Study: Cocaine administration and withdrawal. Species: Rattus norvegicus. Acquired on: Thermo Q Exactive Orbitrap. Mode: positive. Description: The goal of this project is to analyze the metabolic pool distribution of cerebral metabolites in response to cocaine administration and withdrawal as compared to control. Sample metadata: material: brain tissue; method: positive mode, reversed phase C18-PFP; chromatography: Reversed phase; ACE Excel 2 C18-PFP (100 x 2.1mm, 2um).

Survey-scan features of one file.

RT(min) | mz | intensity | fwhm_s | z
4.73 | 656.9 | 5.1e4 | 1 | 1
4.73 | 542.2 | 4.8e4 | 2 | -
4.73 | 207.0 | 3.8e4 | 13 | -
4.73 | 557.4 | 3.5e4 | 4 | -
4.73 | 664.8 | 3.0e4 | 3 | 1
4.73 | 648.1 | 2.8e4 | 3 | -
4.73 | 532.4 | 2.7e4 | 3 | -
4.74 | 861.0 | 5.6e4 | 2 | -
4.74 | 933.6 | 5.0e4 | 1 | -
4.74 | 194.3 | 3.5e4 | 6 | -
4.74 | 395.4 | 3.3e4 | 4 | -
4.74 | 547.4 | 3.1e4 | 4 | -
4.75 | 941.2 | 5.5e4 | 2 | -
4.75 | 573.1 | 4.6e4 | 4 | 1
4.75 | 568.0 | 3.0e4 | 2 | -
4.75 | 554.4 | 2.8e4 | 3 | -
4.75 | 550.4 | 2.6e4 | 3 | -
4.76 | 565.1 | 4.3e4 | 2 | 1
4.76 | 812.5 | 5.9e4 | 4 | -
4.76 | 228.2 | 5.3e4 | 3 | -
4.76 | 907.6 | 2.6e4 | 3 | -
4.77 | 955.0 | 6.5e4 | 3 | -
4.77 | 981.4 | 5.8e4 | 2 | -
4.77 | 991.6 | 4.0e4 | 4 | -
4.77 | 172.3 | 3.7e4 | 7 | -
4.77 | 586.4 | 3.0e4 | 3 | 1
4.78 | 994.8 | 3.7e4 | 3 | -
4.78 | 94.3 | 3.3e4 | 11 | -
4.78 | 204.5 | 5.9e4 | 4 | -
4.80 | 409.3 | 3.1e4 | 4 | -
4.81 | 968.1 | 7.9e4 | 2 | -
4.81 | 957.3 | 6.3e4 | 4 | -
4.81 | 964.0 | 1.2e5 | 2 | -
4.81 | 979.8 | 9.1e4 | 4 | -
4.81 | 917.7 | 6.7e4 | 3 | -
4.81 | 960.7 | 5.8e4 | 2 | -
4.81 | 959.1 | 5.6e4 | 4 | -
4.81 | 194.4 | 4.4e4 | 7 | -
4.81 | 994.0 | 4.1e4 | 2 | -
4.81 | 986.4 | 3.8e4 | 4 | -
4.81 | 863.0 | 3.3e4 | 2 | -
4.81 | 880.4 | 3.1e4 | 3 | -
4.81 | 242.1 | 3.0e4 | 4 | -
4.82 | 975.4 | 1.0e5 | 2 | -
4.82 | 982.3 | 9.8e4 | 2 | 1
4.82 | 929.8 | 7.4e4 | 4 | -
4.82 | 894.3 | 5.1e4 | 4 | -
4.82 | 913.6 | 5.1e4 | 3 | -
4.82 | 987.4 | 5.0e4 | 4 | -
4.82 | 937.9 | 3.4e4 | 2 | -
4.83 | 962.0 | 1.0e5 | 4 | -
4.83 | 939.9 | 9.9e4 | 2 | -
4.83 | 919.5 | 9.9e4 | 3 | -
4.83 | 950.8 | 9.3e4 | 2 | -
4.83 | 930.5 | 8.2e4 | 4 | -
4.83 | 948.1 | 8.2e4 | 2 | -
4.83 | 924.4 | 6.8e4 | 2 | -
4.83 | 912.2 | 5.9e4 | 4 | -
4.83 | 995.5 | 5.2e4 | 2 | -
4.83 | 909.8 | 5.2e4 | 2 | -
4.83 | 933.3 | 5.0e4 | 3 | -
4.83 | 848.5 | 4.5e4 | 2 | -
4.83 | 985.0 | 4.3e4 | 5 | -
4.83 | 872.9 | 3.6e4 | 5 | -
4.83 | 945.7 | 9.2e4 | 3 | -
4.83 | 973.2 | 8.9e4 | 4 | -
4.83 | 915.9 | 8.1e4 | 3 | -
4.83 | 941.8 | 7.8e4 | 2 | -
4.83 | 978.1 | 6.4e4 | 4 | -
4.83 | 964.8 | 5.6e4 | 4 | -
4.83 | 896.3 | 4.6e4 | 2 | -
4.83 | 854.2 | 4.1e4 | 2 | -
4.83 | 857.4 | 3.7e4 | 1 | -
4.83 | 219.1 | 3.4e4 | 3 | -
4.84 | 935.1 | 8.4e4 | 4 | -
4.84 | 991.9 | 5.5e4 | 5 | -
4.84 | 853.4 | 3.6e4 | 2 | -
4.85 | 206.2 | 6.8e4 | 3 | -
4.85 | 971.0 | 5.4e4 | 4 | -
4.85 | 218.2 | 4.5e4 | 5 | -
4.85 | 871.3 | 2.8e4 | 3 | -
4.85 | 254.4 | 2.7e4 | 4 | -
4.86 | 878.3 | 7.5e4 | 6 | -
4.86 | 908.3 | 6.9e4 | 5 | -
4.86 | 931.6 | 5.4e4 | 6 | -
4.86 | 942.6 | 4.6e4 | 1 | -
4.86 | 971.5 | 3.4e4 | 3 | -
4.86 | 826.8 | 3.4e4 | 3 | -
4.86 | 950.1 | 3.3e4 | 7 | -
4.86 | 716.7 | 2.8e4 | 2 | -
4.86 | 969.3 | 7.1e4 | 4 | 1
4.86 | 852.9 | 6.2e4 | 2 | -
4.86 | 878.8 | 5.9e4 | 3 | -
4.86 | 994.8 | 5.9e4 | 4 | -
4.86 | 875.1 | 5.7e4 | 2 | -
4.86 | 959.8 | 4.0e4 | 4 | -
4.86 | 845.9 | 3.2e4 | 4 | -
4.86 | 991.0 | 3.0e4 | 4 | -
4.87 | 923.8 | 5.7e4 | 2 | -
4.87 | 863.8 | 4.2e4 | 3 | -
4.88 | 948.0 | 4.0e4 | 2 | 1
4.89 | 852.2 | 4.4e4 | 4 | -
4.89 | 292.7 | 4.1e4 | 4 | -
4.89 | 351.5 | 3.7e4 | 3 | -
4.89 | 890.6 | 3.7e4 | 8 | -
4.89 | 869.3 | 3.1e4 | 4 | -
4.89 | 293.7 | 9.2e4 | 4 | -
4.89 | 265.0 | 8.2e4 | 4 | 1
4.89 | 374.3 | 5.7e4 | 4 | -
4.89 | 277.0 | 5.4e4 | 3 | -
4.89 | 405.3 | 5.3e4 | 4 | -
4.89 | 813.9 | 4.9e4 | 3 | -
4.89 | 278.9 | 4.8e4 | 4 | -
4.89 | 310.5 | 4.3e4 | 2 | -
4.89 | 403.3 | 3.5e4 | 3 | -
4.89 | 284.2 | 3.3e4 | 3 | -
4.89 | 329.2 | 3.0e4 | 6 | -
4.89 | 345.4 | 2.9e4 | 3 | -
4.89 | 447.3 | 2.7e4 | 4 | -
4.90 | 253.1 | 1.1e5 | 3 | -
4.90 | 404.9 | 8.6e4 | 3 | -
4.90 | 263.0 | 8.4e4 | 4 | -
4.90 | 373.9 | 8.2e4 | 3 | -
4.90 | 296.8 | 7.5e4 | 3 | -
4.90 | 390.2 | 5.8e4 | 4 | -
4.90 | 897.0 | 5.7e4 | 4 | -
4.90 | 292.3 | 5.5e4 | 4 | -
4.90 | 409.8 | 4.8e4 | 2 | -
4.90 | 86.5 | 4.5e4 | 17 | -
4.90 | 365.1 | 4.3e4 | 2 | 1
4.90 | 382.8 | 4.3e4 | 3 | -
4.90 | 502.6 | 4.0e4 | 2 | 1
4.90 | 407.4 | 3.8e4 | 3 | -
4.90 | 295.3 | 3.6e4 | 4 | -
4.90 | 304.3 | 3.4e4 | 3 | -
4.90 | 517.3 | 3.3e4 | 2 | 1
4.90 | 957.6 | 3.2e4 | 4 | -
4.90 | 998.6 | 3.1e4 | 6 | -
4.90 | 273.0 | 3.1e4 | 3 | -
4.90 | 308.5 | 3.0e4 | 3 | -
4.90 | 414.3 | 2.7e4 | 4 | -
4.90 | 976.6 | 2.7e4 | 1 | -
4.91 | 376.8 | 9.2e4 | 3 | 1
4.91 | 262.2 | 5.3e4 | 4 | -
4.91 | 293.3 | 4.9e4 | 5 | -
4.91 | 408.7 | 4.6e4 | 2 | -
4.91 | 985.7 | 4.3e4 | 2 | -
4.91 | 267.1 | 4.2e4 | 3 | -
4.91 | 391.0 | 4.0e4 | 4 | -
4.91 | 278.2 | 3.0e4 | 3 | -
4.92 | 270.2 | 5.0e4 | 3 | -
4.92 | 913.3 | 3.1e4 | 3 | -
4.93 | 938.0 | 2.9e4 | 3 | -
4.94 | 505.6 | 4.5e4 | 4 | -
4.94 | 928.7 | 3.6e4 | 4 | -
4.94 | 475.4 | 3.0e4 | 2 | -
4.94 | 470.2 | 2.9e4 | 4 | -
4.94 | 500.2 | 3.3e4 | 3 | 1
4.94 | 988.7 | 3.2e4 | 1 | -
4.94 | 231.2 | 3.1e4 | 8 | -
4.94 | 935.0 | 3.0e4 | 4 | -
4.95 | 113.2 | 3.2e4 | 25 | -
4.95 | 208.1 | 2.6e4 | 9 | -
4.96 | 179.2 | 8.2e4 | 3 | -
4.97 | 473.4 | 9.6e4 | 2 | 1
4.97 | 467.5 | 7.6e4 | 3 | -
4.97 | 498.1 | 5.5e4 | 2 | 1
4.97 | 451.1 | 4.5e4 | 3 | 1
4.97 | 503.4 | 3.1e4 | 2 | -
4.98 | 250.1 | 3.2e4 | 4 | -
4.99 | 329.6 | 2.6e4 | 5 | -
5.00 | 232.1 | 4.7e4 | 3 | -
5.00 | 326.5 | 7.3e4 | 3 | 1
5.00 | 215.2 | 3.9e4 | 4 | -
5.00 | 384.1 | 3.3e4 | 3 | -
5.00 | 264.0 | 3.2e4 | 3 | -
5.00 | 237.2 | 2.8e4 | 5 | -
5.01 | 164.3 | 5.4e4 | 26 | -
5.01 | 269.1 | 5.1e4 | 7 | -
5.01 | 258.0 | 3.6e4 | 3 | -
5.01 | 170.2 | 3.0e4 | 25 | -
5.01 | 367.1 | 2.6e4 | 5 | -
5.02 | 300.2 | 1.0e5 | 2 | -
5.02 | 195.1 | 8.6e4 | 3 | -
5.02 | 241.2 | 3.1e4 | 4 | -
5.02 | 211.2 | 3.1e4 | 10 | -
5.02 | 268.5 | 2.8e4 | 3 | -
5.03 | 489.2 | 3.4e4 | 3 | -
5.03 | 484.0 | 3.2e4 | 3 | -
5.03 | 447.0 | 2.8e4 | 3 | -
5.04 | 330.1 | 1.2e5 | 3 | 1
5.04 | 234.1 | 8.0e4 | 4 | -
5.04 | 233.3 | 5.6e4 | 4 | -
5.04 | 271.2 | 4.8e4 | 3 | -
5.04 | 248.1 | 4.2e4 | 3 | -
5.05 | 335.2 | 7.6e4 | 3 | -
5.05 | 239.2 | 6.4e4 | 5 | -
5.05 | 391.2 | 5.6e4 | 3 | -
5.05 | 533.5 | 3.6e4 | 2 | -
5.05 | 563.4 | 2.9e4 | 3 | -
5.05 | 558.3 | 2.9e4 | 4 | -
5.05 | 389.2 | 7.1e4 | 3 | -
5.05 | 373.2 | 4.1e4 | 3 | -
5.05 | 144.3 | 3.5e4 | 11 | -
5.05 | 393.2 | 3.0e4 | 3 | -
5.05 | 563.6 | 2.9e4 | 4 | -
5.05 | 353.2 | 2.9e4 | 4 | -
5.06 | 333.9 | 9.0e4 | 2 | -
5.06 | 251.2 | 4.9e4 | 6 | -
5.06 | 339.3 | 4.8e4 | 3 | -
5.06 | 357.3 | 3.3e4 | 5 | -
5.07 | 267.2 | 5.3e4 | 3 | -
5.07 | 310.3 | 4.1e4 | 2 | -
5.07 | 329.1 | 3.4e4 | 9 | -
5.07 | 285.1 | 3.1e4 | 5 | -
5.07 | 368.3 | 2.7e4 | 3 | -
5.07 | 518.9 | 2.6e4 | 6 | -
5.07 | 284.1 | 8.3e4 | 3 | -
5.07 | 519.9 | 7.7e4 | 3 | 1
5.07 | 400.4 | 4.7e4 | 2 | -
5.07 | 525.3 | 4.5e4 | 4 | -
5.07 | 329.4 | 4.0e4 | 5 | -
5.08 | 262.1 | 4.9e4 | 3 | -
5.08 | 216.2 | 4.1e4 | 14 | -
5.08 | 503.1 | 3.0e4 | 4 | -
5.08 | 546.5 | 3.0e4 | 2 | -
5.08 | 454.4 | 2.7e4 | 4 | -
5.08 | 526.3 | 2.6e4 | 5 | -
5.09 | 325.1 | 1.1e5 | 3 | -
5.09 | 341.2 | 8.4e4 | 2 | -
5.09 | 347.2 | 5.0e4 | 3 | -
5.09 | 545.4 | 4.8e4 | 3 | -
5.09 | 245.2 | 4.6e4 | 5 | -
5.09 | 523.1 | 3.6e4 | 2 | -
5.09 | 426.4 | 2.8e4 | 3 | -
5.10 | 570.1 | 8.8e4 | 2 | 1
5.10 | 296.1 | 3.7e4 | 3 | -
5.10 | 539.3 | 2.9e4 | 3 | -
5.10 | 412.0 | 2.9e4 | 3 | -
5.10 | 417.3 | 2.7e4 | 3 | -
5.10 | 283.3 | 1.1e5 | 2 | -
5.10 | 195.9 | 1.1e5 | 18 | -
5.10 | 228.3 | 4.3e4 | 5 | -
5.10 | 276.1 | 3.3e4 | 10 | -
5.10 | 512.0 | 3.0e4 | 2 | -
5.10 | 388.2 | 2.9e4 | 7 | -
5.11 | 282.4 | 3.2e4 | 5 | -
5.12 | 244.1 | 7.2e4 | 4 | -
5.12 | 277.2 | 5.2e4 | 6 | -
5.12 | 621.4 | 4.5e4 | 2 | 1
5.12 | 230.2 | 3.4e4 | 9 | -
5.12 | 616.3 | 2.7e4 | 3 | -
5.12 | 225.1 | 5.4e4 | 2 | -
5.12 | 259.2 | 3.2e4 | 9 | -
5.12 | 305.3 | 2.8e4 | 7 | -
5.12 | 241.2 | 2.7e4 | 8 | -
5.13 | 354.3 | 7.9e4 | 3 | -
5.13 | 236.2 | 4.1e4 | 4 | -
5.13 | 327.2 | 3.9e4 | 2 | 1
5.13 | 345.2 | 3.4e4 | 3 | -
5.13 | 344.0 | 3.4e4 | 5 | -
5.13 | 595.3 | 3.1e4 | 4 | -
5.13 | 322.3 | 3.1e4 | 4 | -
5.13 | 428.4 | 2.8e4 | 2 | -
5.13 | 455.8 | 2.8e4 | 3 | -
5.14 | 383.1 | 8.7e4 | 3 | -
5.14 | 647.0 | 5.2e4 | 2 | 1
5.14 | 575.3 | 3.4e4 | 3 | -
5.14 | 213.1 | 3.2e4 | 15 | -
5.14 | 377.1 | 3.1e4 | 4 | -
5.14 | 994.0 | 2.8e4 | 3 | 1
5.14 | 413.2 | 2.7e4 | 6 | -
5.15 | 471.4 | 2.7e4 | 4 | -
5.15 | 466.2 | 4.2e4 | 3 | -
5.15 | 574.3 | 3.2e4 | 3 | -
5.15 | 240.2 | 2.9e4 | 6 | -
5.16 | 105.1 | 8.3e4 | 15 | -
5.16 | 235.2 | 6.6e4 | 3 | -
5.16 | 331.3 | 5.7e4 | 3 | -
5.16 | 320.1 | 4.6e4 | 3 | -
5.16 | 160.3 | 3.8e4 | 10 | -
5.16 | 387.2 | 2.9e4 | 3 | -
5.16 | 117.2 | 2.8e4 | 28 | -
5.16 | 403.4 | 2.7e4 | 3 | -
5.17 | 612.2 | 1.2e5 | 2 | 1
5.17 | 122.1 | 3.3e4 | 5 | -
5.17 | 88.2 | 3.0e4 | 17 | -
5.17 | 626.2 | 3.0e4 | 4 | -
5.17 | 286.2 | 2.6e4 | 11 | -
5.17 | 342.0 | 9.5e4 | 2 | -
5.17 | 642.3 | 6.1e4 | 3 | 1
5.17 | 679.6 | 4.1e4 | 2 | -
5.17 | 193.1 | 2.9e4 | 19 | -
5.17 | 162.1 | 2.8e4 | 9 | -
5.18 | 281.1 | 4.8e4 | 4 | -
5.18 | 533.8 | 4.5e4 | 3 | 1
5.18 | 617.7 | 3.8e4 | 2 | 1
5.18 | 249.2 | 3.3e4 | 4 | -
5.19 | 298.2 | 3.9e4 | 4 | -
5.19 | 297.3 | 3.7e4 | 6 | -
5.19 | 603.3 | 2.9e4 | 4 | -
5.20 | 365.3 | 3.3e4 | 5 | -
5.20 | 668.1 | 3.2e4 | 3 | -
5.20 | 319.2 | 2.9e4 | 8 | -
5.20 | 219.2 | 2.8e4 | 6 | -
5.20 | 591.2 | 2.6e4 | 3 | -
5.21 | 284.0 | 1.2e5 | 2 | -
5.21 | 314.2 | 5.6e4 | 5 | -
5.21 | 270.3 | 2.9e4 | 2 | -
5.22 | 200.1 | 6.9e4 | 15 | -
5.22 | 268.2 | 5.1e4 | 4 | -
5.22 | 637.9 | 3.9e4 | 4 | -
5.22 | 446.4 | 3.2e4 | 3 | -
5.22 | 620.2 | 3.1e4 | 3 | -
5.22 | 732.4 | 2.8e4 | 2 | -
5.22 | 463.2 | 7.5e4 | 2 | -
5.22 | 450.1 | 6.9e4 | 4 | -
5.22 | 392.3 | 5.1e4 | 3 | -
5.22 | 737.6 | 3.2e4 | 3 | 1
5.22 | 449.4 | 3.1e4 | 8 | -
5.22 | 425.3 | 3.1e4 | 5 | -
5.23 | 289.1 | 1.1e5 | 2 | -
5.23 | 461.3 | 9.6e4 | 2 | 1
5.23 | 445.3 | 4.5e4 | 2 | -
5.23 | 476.2 | 3.7e4 | 5 | -
5.23 | 406.3 | 3.3e4 | 3 | -
5.23 | 465.3 | 2.7e4 | 14 | -
5.24 | 451.0 | 3.9e4 | 3 | -
5.24 | 429.4 | 3.6e4 | 3 | -
5.24 | 480.4 | 2.9e4 | 5 | -
5.24 | 422.2 | 2.7e4 | 4 | -
5.24 | 335.2 | 1.1e5 | 3 | 1
5.24 | 420.0 | 6.7e4 | 3 | 1
5.24 | 300.6 | 4.7e4 | 2 | -
5.24 | 646.4 | 3.8e4 | 3 | -
5.24 | 491.5 | 2.9e4 | 2 | -
5.24 | 460.4 | 2.6e4 | 2 | -
5.25 | 301.3 | 1.1e5 | 4 | -
5.25 | 646.0 | 4.9e4 | 2 | -
5.25 | 299.3 | 4.7e4 | 2 | -
5.25 | 302.2 | 4.6e4 | 5 | -
5.25 | 227.2 | 4.1e4 | 6 | -
5.25 | 296.2 | 3.9e4 | 4 | -
5.25 | 192.2 | 3.8e4 | 17 | -
5.25 | 607.4 | 2.9e4 | 1 | -
5.25 | 631.5 | 2.8e4 | 8 | -
5.25 | 414.4 | 2.7e4 | 2 | -
5.25 | 617.1 | 2.6e4 | 6 | -
5.26 | 271.3 | 5.2e4 | 2 | -
5.26 | 538.2 | 4.6e4 | 2 | 1
5.26 | 251.2 | 2.9e4 | 6 | -
5.26 | 225.2 | 3.1e4 | 6 | -
5.27 | 399.2 | 4.3e4 | 3 | -
5.28 | 256.3 | 4.4e4 | 5 | -
5.28 | 160.3 | 4.3e4 | 4 | -
5.28 | 619.6 | 3.8e4 | 2 | -
5.28 | 663.3 | 2.8e4 | 6 | -
5.29 | 101.2 | 1.1e5 | 21 | -
5.29 | 522.8 | 5.5e4 | 2 | -
5.29 | 340.2 | 4.3e4 | 2 | -
5.29 | 274.2 | 3.7e4 | 6 | -
5.29 | 345.3 | 3.7e4 | 3 | -
5.29 | 352.2 | 3.3e4 | 6 | -
5.29 | 367.3 | 2.9e4 | 6 | -
5.29 | 663.8 | 2.9e4 | 2 | -
5.29 | 241.2 | 2.7e4 | 6 | -
5.29 | 286.2 | 2.7e4 | 6 | -
5.29 | 282.2 | 2.7e4 | 6 | -
5.29 | 690.2 | 2.8e4 | 8 | -
5.29 | 396.3 | 2.7e4 | 5 | -
5.30 | 665.5 | 9.9e4 | 4 | -
5.31 | 300.2 | 4.6e4 | 10 | -
5.31 | 264.1 | 3.6e4 | 5 | -
5.31 | 606.4 | 3.5e4 | 6 | 1
5.32 | 295.2 | 6.0e4 | 9 | -
5.32 | 257.0 | 5.3e4 | 12 | -
5.32 | 718.3 | 5.0e4 | 2 | -
5.32 | 273.2 | 4.7e4 | 7 | -
5.32 | 207.2 | 3.8e4 | 3 | -
5.32 | 252.2 | 3.4e4 | 2 | -
5.32 | 358.3 | 3.3e4 | 2 | -
5.32 | 535.7 | 3.2e4 | 6 | -
5.32 | 489.4 | 2.8e4 | 6 | -
5.32 | 308.2 | 2.8e4 | 9 | -
5.32 | 609.3 | 2.8e4 | 5 | -
5.32 | 402.3 | 2.7e4 | 11 | -
5.32 | 669.2 | 2.7e4 | 7 | -
5.32 | 200.9 | 1.0e5 | 7 | -
5.32 | 550.8 | 7.7e4 | 2 | -
5.32 | 551.9 | 4.9e4 | 2 | -
5.32 | 293.2 | 4.9e4 | 3 | -
5.32 | 287.1 | 3.7e4 | 3 | -
5.32 | 357.3 | 3.5e4 | 4 | -
5.32 | 395.3 | 3.0e4 | 7 | -
5.32 | 691.3 | 2.6e4 | 7 | -
5.33 | 304.1 | 9.3e4 | 2 | 1
5.33 | 401.4 | 5.3e4 | 4 | -
5.33 | 444.1 | 4.9e4 | 4 | -
5.33 | 309.2 | 4.5e4 | 2 | -
5.33 | 638.3 | 4.4e4 | 6 | -
